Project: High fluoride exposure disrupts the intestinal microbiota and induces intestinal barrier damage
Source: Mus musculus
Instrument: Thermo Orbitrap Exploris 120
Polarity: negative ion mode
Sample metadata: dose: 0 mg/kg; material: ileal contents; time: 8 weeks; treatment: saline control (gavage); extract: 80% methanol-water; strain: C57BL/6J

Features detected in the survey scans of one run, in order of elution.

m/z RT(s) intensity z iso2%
814.863 32 5.1e5 - -
837.851 32 5.0e5 2 -
904.336 32 4.8e5 - -
652.882 32 4.7e5 2 -
717.863 32 4.6e5 - -
850.848 32 4.5e5 2 -
847.342 32 4.4e5 - -
276.953 32 3.0e6 - -
244.964 32 2.9e6 1 35
130.983 32 2.6e6 - -
844.859 32 2.3e6 - -
744.856 32 1.8e6 - -
746.856 32 1.7e6 2 -
680.878 32 1.6e6 2 -
604.879 32 1.6e6 1 -
860.836 32 1.3e6 1 35
623.887 32 1.1e6 2 -
358.943 32 8.8e5 - -
680.378 32 8.6e5 - -
859.837 32 8.3e5 2 -
616.399 32 8.0e5 - -
666.880 32 7.9e5 2 -
520.891 32 7.6e5 - -
723.870 32 7.6e5 2 -
488.901 32 7.5e5 - -
851.850 32 7.5e5 2 -
839.349 32 6.8e5 2 -
595.893 32 6.8e5 - -
746.356 32 6.4e5 - -
646.393 32 6.3e5 2 -
861.336 32 6.3e5 2 -
718.859 32 6.1e5 1 -
973.816 32 5.8e5 - -
541.900 32 5.8e5 - -
858.836 32 5.6e5 - -
609.891 32 5.5e5 2 -
690.865 32 5.3e5 1 -
552.401 32 5.2e5 2 -
745.357 32 4.9e5 - -
740.867 32 4.6e5 - -
